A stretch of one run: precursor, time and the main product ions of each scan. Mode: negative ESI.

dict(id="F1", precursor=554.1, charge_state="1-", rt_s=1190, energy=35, mz=[271.0, 272.0, 433.0, 434.1], ab=[2703, 375, 10000, 1472])

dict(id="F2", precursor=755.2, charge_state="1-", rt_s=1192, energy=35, mz=[593.1, 594.1], ab=[10000, 1910])

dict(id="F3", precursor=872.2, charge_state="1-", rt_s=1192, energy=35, mz=[254.1, 272.1, 306.0, 307.0, 565.0, 566.0, 756.0, 823.7, 824.9, 825.8], ab=[233, 400, 10000, 851, 1962, 461, 375, 1678, 1559, 432])

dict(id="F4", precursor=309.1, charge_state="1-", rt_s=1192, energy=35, mz=[100.9, 112.9, 119.0, 142.9, 161.0, 179.0, 206.9, 208.0, 262.9, 263.9], ab=[262, 392, 208, 271, 1120, 851, 10000, 504, 5693, 540])

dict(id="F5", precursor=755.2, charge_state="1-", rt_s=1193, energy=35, mz=[593.1, 594.1], ab=[10000, 2051])

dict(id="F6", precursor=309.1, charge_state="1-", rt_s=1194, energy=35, mz=[101.1, 113.0, 119.0, 143.0, 161.1, 179.1, 206.9, 208.0, 263.0, 264.0], ab=[327, 389, 250, 245, 914, 567, 10000, 523, 4863, 530])

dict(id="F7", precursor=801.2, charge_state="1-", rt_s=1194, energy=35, mz=[447.1, 449.0, 575.8, 577.0, 577.9, 579.2, 580.3, 637.1, 638.1, 677.8, 699.2, 753.4, 754.6, 755.8, 757.0, 758.0, 780.0, 781.1], ab=[1384, 1569, 4971, 3279, 5239, 1875, 1710, 10000, 5176, 1255, 1564, 4033, 5322, 2175, 2212, 2201, 2153, 1849])

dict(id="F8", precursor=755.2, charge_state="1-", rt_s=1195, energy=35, mz=[593.0, 594.0], ab=[10000, 2351])

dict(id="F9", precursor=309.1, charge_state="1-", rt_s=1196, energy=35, mz=[112.9, 143.0, 160.9, 178.9, 207.0, 207.9, 262.9, 264.0, 290.0], ab=[612, 205, 1532, 901, 10000, 496, 5312, 432, 285])

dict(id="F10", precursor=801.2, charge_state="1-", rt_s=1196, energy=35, mz=[446.7, 449.2, 545.2, 576.1, 577.1, 578.0, 578.8, 637.1, 638.1, 679.1, 753.0, 753.9, 754.8, 755.9, 757.4, 778.9, 781.1, 782.3], ab=[1212, 629, 572, 1600, 2103, 2310, 575, 10000, 1611, 1340, 2490, 2834, 3059, 1443, 1538, 1578, 680, 692])

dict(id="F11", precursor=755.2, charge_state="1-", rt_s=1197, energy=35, mz=[593.1, 594.2], ab=[10000, 2161])

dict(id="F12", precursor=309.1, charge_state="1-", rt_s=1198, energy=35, mz=[100.9, 113.0, 118.9, 135.0, 143.0, 161.0, 178.9, 206.9, 208.0, 262.9, 264.0], ab=[288, 438, 213, 211, 235, 1053, 566, 10000, 468, 5259, 374])

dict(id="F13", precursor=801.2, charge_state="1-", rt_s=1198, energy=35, mz=[433.1, 449.5, 545.1, 575.6, 577.0, 578.2, 579.3, 637.1, 638.1, 713.3, 754.1, 755.1, 755.9, 757.1, 758.0, 779.0, 781.3, 782.1], ab=[3469, 1061, 1483, 1136, 4500, 2219, 1614, 10000, 1644, 1044, 2423, 2971, 4250, 1495, 3792, 2908, 1146, 1230])

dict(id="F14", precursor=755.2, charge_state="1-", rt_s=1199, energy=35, mz=[593.1, 594.1], ab=[10000, 2142])

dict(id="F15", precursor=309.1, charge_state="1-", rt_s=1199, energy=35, mz=[101.0, 113.0, 143.1, 161.0, 179.1, 207.0, 208.0, 262.9, 264.0], ab=[335, 411, 275, 1191, 622, 10000, 484, 5327, 337])

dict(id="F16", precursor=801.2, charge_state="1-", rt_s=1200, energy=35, mz=[433.1, 576.0, 577.0, 578.0, 579.1, 601.3, 637.1, 638.1, 678.0, 719.3, 732.4, 753.0, 753.9, 754.9, 758.0, 779.2, 780.2, 781.0], ab=[1866, 1893, 2668, 1350, 827, 468, 10000, 399, 435, 595, 404, 590, 1719, 1207, 4763, 462, 445, 871])

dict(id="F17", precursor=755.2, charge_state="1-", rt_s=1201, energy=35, mz=[593.1, 594.1], ab=[10000, 2161])

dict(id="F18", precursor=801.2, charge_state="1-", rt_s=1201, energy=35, mz=[433.1, 450.0, 478.2, 545.0, 576.0, 577.0, 578.0, 637.0, 638.3, 639.2, 681.0, 753.3, 754.0, 755.0, 757.9, 782.3, 783.0, 784.3], ab=[1094, 534, 422, 475, 955, 1764, 1403, 10000, 1122, 726, 536, 415, 525, 1510, 4578, 493, 428, 551])

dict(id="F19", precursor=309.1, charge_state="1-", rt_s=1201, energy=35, mz=[101.0, 112.9, 119.0, 135.0, 143.0, 160.9, 179.0, 207.0, 208.0, 262.9, 264.1], ab=[260, 598, 217, 261, 271, 1061, 654, 10000, 273, 5737, 312])

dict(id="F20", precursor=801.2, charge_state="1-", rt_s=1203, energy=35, mz=[433.1, 447.3, 545.2, 575.6, 576.3, 576.9, 578.1, 579.0, 580.0, 637.1, 637.9, 753.1, 753.9, 755.0, 755.9, 757.9, 779.1, 781.9], ab=[2046, 792, 676, 837, 806, 1671, 672, 1002, 601, 10000, 1338, 880, 1346, 1602, 669, 7979, 742, 591])

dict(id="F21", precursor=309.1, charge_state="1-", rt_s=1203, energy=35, mz=[100.9, 113.0, 143.0, 161.0, 178.9, 207.0, 208.0, 263.0, 264.0], ab=[366, 461, 373, 1278, 594, 10000, 377, 5000, 577])

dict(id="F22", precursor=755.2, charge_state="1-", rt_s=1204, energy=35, mz=[593.0, 594.0], ab=[10000, 2411])

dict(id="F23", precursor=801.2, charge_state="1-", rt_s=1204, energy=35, mz=[433.2, 545.1, 576.1, 577.2, 578.1, 637.1, 663.1, 678.0, 716.0, 753.0, 753.9, 755.0, 756.1, 757.4, 758.1, 779.2, 781.8, 783.2], ab=[3440, 544, 2130, 1931, 1371, 10000, 542, 603, 547, 1272, 1818, 828, 684, 840, 5840, 975, 574, 1106])

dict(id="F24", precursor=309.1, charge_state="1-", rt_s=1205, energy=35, mz=[101.0, 113.0, 143.1, 161.0, 179.0, 206.9, 208.0, 263.0, 264.0], ab=[312, 451, 283, 1169, 682, 10000, 629, 5220, 511])

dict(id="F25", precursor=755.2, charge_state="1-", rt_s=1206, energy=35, mz=[593.1, 594.2], ab=[10000, 2046])

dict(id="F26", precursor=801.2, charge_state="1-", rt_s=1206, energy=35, mz=[433.2, 447.2, 545.0, 576.0, 577.0, 578.0, 578.9, 637.0, 638.1, 681.0, 702.1, 753.2, 753.9, 754.9, 757.0, 758.0, 780.0, 781.1], ab=[1896, 1285, 855, 2825, 1616, 909, 660, 10000, 1707, 624, 716, 1206, 812, 2659, 615, 5703, 1219, 668])

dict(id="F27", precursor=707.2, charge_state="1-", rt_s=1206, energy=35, mz=[353.0, 354.1, 659.9, 660.9], ab=[10000, 358, 284, 202])

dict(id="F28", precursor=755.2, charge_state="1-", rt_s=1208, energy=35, mz=[593.1, 594.1], ab=[10000, 2130])

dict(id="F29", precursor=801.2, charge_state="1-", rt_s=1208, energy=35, mz=[353.0, 375.0, 433.0, 475.2, 545.2, 575.9, 577.1, 578.0, 579.3, 580.2, 581.1, 637.1, 638.1, 753.0, 754.0, 754.9, 757.8, 779.0], ab=[637, 645, 1311, 707, 1055, 4758, 2666, 1078, 1194, 918, 621, 10000, 1083, 1975, 1060, 1396, 5288, 1593])

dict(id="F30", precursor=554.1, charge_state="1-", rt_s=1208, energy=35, mz=[271.0, 272.0, 433.0, 434.0, 506.8, 509.0], ab=[3352, 562, 10000, 1946, 262, 360])

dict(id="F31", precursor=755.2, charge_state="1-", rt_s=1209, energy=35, mz=[593.1, 594.1], ab=[10000, 1639])

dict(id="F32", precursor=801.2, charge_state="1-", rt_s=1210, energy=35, mz=[433.1, 446.3, 447.1, 546.1, 576.1, 577.1, 578.1, 579.0, 637.1, 638.0, 678.2, 731.8, 754.0, 754.8, 756.2, 758.1, 779.7, 781.2], ab=[2507, 948, 1058, 1173, 3538, 4795, 2874, 1498, 10000, 3137, 1453, 828, 2454, 2515, 1510, 1558, 875, 1436])

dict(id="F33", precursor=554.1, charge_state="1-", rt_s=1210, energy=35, mz=[271.0, 272.0, 433.0, 434.0, 506.7, 509.1], ab=[3176, 419, 10000, 1505, 232, 252])

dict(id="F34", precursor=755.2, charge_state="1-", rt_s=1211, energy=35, mz=[593.1, 594.0], ab=[10000, 2126])

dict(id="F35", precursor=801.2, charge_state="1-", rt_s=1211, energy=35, mz=[433.0, 447.0, 545.1, 558.2, 576.0, 577.1, 578.1, 579.1, 636.9, 638.2, 639.2, 680.7, 753.8, 755.0, 755.9, 757.2, 758.2, 778.9], ab=[1890, 1215, 1329, 1105, 7866, 5835, 8345, 1023, 10000, 2159, 1300, 1056, 1906, 3940, 1833, 1458, 1636, 980])

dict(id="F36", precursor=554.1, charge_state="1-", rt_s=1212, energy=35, mz=[271.0, 272.0, 433.0, 434.1], ab=[3657, 534, 10000, 1670])

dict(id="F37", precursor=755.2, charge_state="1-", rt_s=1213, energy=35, mz=[593.0, 594.1], ab=[10000, 2148])

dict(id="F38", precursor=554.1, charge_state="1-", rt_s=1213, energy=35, mz=[271.0, 272.0, 433.0, 434.1], ab=[3237, 367, 10000, 1586])

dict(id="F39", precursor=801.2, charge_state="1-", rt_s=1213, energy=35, mz=[433.0, 544.5, 547.2, 575.9, 577.0, 577.9, 579.1, 637.0, 637.7, 639.3, 730.9, 732.9, 755.0, 755.8, 756.8, 758.3, 779.3, 783.4], ab=[737, 925, 840, 10000, 7983, 5757, 3262, 4431, 1949, 1392, 899, 738, 1937, 1122, 2104, 919, 1417, 744])

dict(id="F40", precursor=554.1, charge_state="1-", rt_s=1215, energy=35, mz=[271.0, 272.2, 433.0, 434.1], ab=[2717, 374, 10000, 1465])

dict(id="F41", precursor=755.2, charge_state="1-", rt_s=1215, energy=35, mz=[593.1, 594.1], ab=[10000, 2330])

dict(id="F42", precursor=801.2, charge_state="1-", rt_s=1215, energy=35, mz=[433.2, 464.9, 545.0, 575.9, 577.0, 577.9, 579.0, 616.9, 636.5, 637.3, 638.3, 670.9, 678.0, 753.9, 755.0, 757.0, 779.1, 781.2], ab=[577, 545, 783, 10000, 7354, 4858, 830, 573, 537, 3213, 769, 533, 688, 943, 1278, 699, 599, 607])

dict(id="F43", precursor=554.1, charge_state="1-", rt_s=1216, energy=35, mz=[271.0, 272.1, 433.1, 434.0], ab=[2285, 427, 10000, 1626])

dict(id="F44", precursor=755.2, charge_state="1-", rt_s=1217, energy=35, mz=[593.1, 594.1], ab=[10000, 2255])

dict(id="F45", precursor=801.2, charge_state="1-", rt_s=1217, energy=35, mz=[414.8, 433.1, 546.0, 576.0, 577.0, 578.0, 579.0, 580.0, 581.1, 633.3, 637.2, 638.0, 676.6, 731.7, 753.8, 754.9, 780.5, 781.4], ab=[529, 704, 699, 10000, 8027, 5879, 2947, 1032, 548, 576, 4373, 1912, 649, 606, 1737, 3145, 906, 536])

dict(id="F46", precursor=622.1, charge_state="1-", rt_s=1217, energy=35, mz=[575.4, 576.0, 576.9], ab=[782, 10000, 253])

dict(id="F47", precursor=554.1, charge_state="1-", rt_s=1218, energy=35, mz=[271.0, 272.0, 433.0, 434.0], ab=[1678, 216, 10000, 1703])

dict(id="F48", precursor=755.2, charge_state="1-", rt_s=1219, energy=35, mz=[593.1, 594.2], ab=[10000, 1946])

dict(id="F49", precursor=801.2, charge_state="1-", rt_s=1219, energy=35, mz=[433.0, 494.8, 545.0, 553.9, 575.9, 576.9, 578.0, 579.1, 622.2, 637.0, 638.0, 639.1, 678.5, 754.1, 755.2, 757.3, 781.4, 782.7], ab=[413, 496, 882, 667, 10000, 7202, 5488, 1272, 534, 5293, 1720, 431, 1021, 1719, 854, 739, 668, 669])

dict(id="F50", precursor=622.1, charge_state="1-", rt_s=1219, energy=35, mz=[576.0, 577.1], ab=[10000, 252])

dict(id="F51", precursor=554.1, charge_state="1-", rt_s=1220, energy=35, mz=[271.1, 433.1, 434.1], ab=[968, 10000, 1307])

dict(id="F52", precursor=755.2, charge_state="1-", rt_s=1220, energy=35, mz=[593.0, 594.0], ab=[10000, 1991])

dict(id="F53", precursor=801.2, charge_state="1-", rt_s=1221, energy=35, mz=[433.2, 576.0, 577.0, 578.0, 579.1, 580.1, 609.0, 637.0, 638.1, 678.9, 710.0, 753.9, 755.1, 756.0, 757.0, 778.9, 781.7, 782.4], ab=[1154, 10000, 9663, 6724, 2169, 1069, 555, 4070, 1086, 1279, 604, 671, 1523, 597, 946, 554, 1182, 608])

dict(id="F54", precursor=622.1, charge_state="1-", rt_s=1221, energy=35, mz=[575.9, 577.0], ab=[10000, 246])

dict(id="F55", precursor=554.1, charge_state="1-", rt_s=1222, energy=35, mz=[271.0, 433.1, 434.1], ab=[529, 10000, 1335])

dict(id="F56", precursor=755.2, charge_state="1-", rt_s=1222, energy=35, mz=[593.1, 594.0], ab=[10000, 2297])

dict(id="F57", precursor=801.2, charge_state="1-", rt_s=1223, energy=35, mz=[433.2, 576.0, 577.1, 578.0, 579.1, 603.1, 637.1, 638.0, 639.3, 678.3, 753.4, 754.4, 755.5, 758.2, 771.1, 779.0, 780.7, 782.4], ab=[593, 10000, 9731, 8525, 1721, 658, 5576, 1212, 1045, 1036, 1592, 1063, 1294, 533, 517, 2366, 573, 585])

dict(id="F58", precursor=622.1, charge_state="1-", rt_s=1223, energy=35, mz=[575.9, 576.9], ab=[10000, 272])

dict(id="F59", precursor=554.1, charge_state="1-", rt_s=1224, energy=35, mz=[271.0, 433.0, 434.1], ab=[309, 10000, 1312])

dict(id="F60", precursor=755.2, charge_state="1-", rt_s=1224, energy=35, mz=[593.1, 594.2], ab=[10000, 2190])

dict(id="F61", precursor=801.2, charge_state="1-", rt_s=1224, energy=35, mz=[433.9, 576.0, 577.0, 577.9, 579.2, 579.9, 637.1, 638.1, 639.3, 677.9, 679.1, 741.9, 753.9, 755.0, 756.0, 779.1, 781.1, 783.4], ab=[1075, 10000, 9609, 8496, 1637, 686, 4512, 1998, 1179, 1136, 872, 666, 1915, 2974, 729, 1147, 1362, 712])

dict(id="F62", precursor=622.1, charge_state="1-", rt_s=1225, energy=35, mz=[575.9, 576.9], ab=[10000, 380])

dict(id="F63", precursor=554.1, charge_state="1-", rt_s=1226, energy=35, mz=[271.0, 433.1, 434.1], ab=[267, 10000, 1105])

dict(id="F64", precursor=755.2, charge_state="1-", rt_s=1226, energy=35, mz=[593.0, 594.1], ab=[10000, 2245])

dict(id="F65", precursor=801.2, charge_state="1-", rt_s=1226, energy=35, mz=[366.0, 434.0, 575.9, 577.0, 578.1, 578.9, 599.5, 637.2, 638.2, 639.3, 677.0, 677.8, 678.8, 753.1, 754.1, 755.1, 757.1, 779.1], ab=[615, 706, 7993, 10000, 3596, 1704, 627, 5278, 1318, 569, 566, 765, 1108, 1220, 1576, 1667, 858, 532])

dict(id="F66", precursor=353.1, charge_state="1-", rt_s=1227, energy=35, mz=[173.1, 179.0, 191.0, 192.0], ab=[213, 461, 10000, 641])

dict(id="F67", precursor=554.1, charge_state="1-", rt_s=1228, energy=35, mz=[433.0, 434.1], ab=[10000, 1096])

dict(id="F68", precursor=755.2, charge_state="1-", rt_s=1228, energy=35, mz=[593.1, 594.1], ab=[10000, 2006])

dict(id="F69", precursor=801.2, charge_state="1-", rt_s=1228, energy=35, mz=[433.0, 455.2, 576.0, 577.0, 578.1, 579.0, 637.0, 638.1, 639.0, 677.6, 678.8, 680.2, 753.2, 754.4, 755.4, 780.2, 781.0, 783.0], ab=[1915, 898, 10000, 7148, 6577, 2837, 5762, 1168, 1234, 1490, 2654, 771, 1279, 2744, 1428, 722, 1421, 1010])

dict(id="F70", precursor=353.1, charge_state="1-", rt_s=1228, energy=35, mz=[179.0, 191.0, 192.0], ab=[500, 10000, 714])

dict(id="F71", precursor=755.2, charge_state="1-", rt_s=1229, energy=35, mz=[593.0, 594.1], ab=[10000, 2290])

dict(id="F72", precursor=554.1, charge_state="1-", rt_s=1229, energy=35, mz=[433.0, 434.0, 507.0], ab=[10000, 775, 291])

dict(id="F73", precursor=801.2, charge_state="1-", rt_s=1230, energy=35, mz=[353.0, 374.9, 433.0, 545.2, 576.0, 577.0, 578.0, 579.0, 637.1, 677.9, 678.9, 753.0, 753.7, 754.9, 755.9, 766.0, 783.2, 784.3], ab=[1164, 997, 1160, 995, 10000, 8550, 5884, 2003, 6646, 1813, 1176, 1613, 1787, 3977, 1234, 1002, 1162, 1313])

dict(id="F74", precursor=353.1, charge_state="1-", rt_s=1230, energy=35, mz=[179.0, 191.0, 192.0], ab=[516, 10000, 759])

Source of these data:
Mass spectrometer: Thermo Scientific LTQ FT
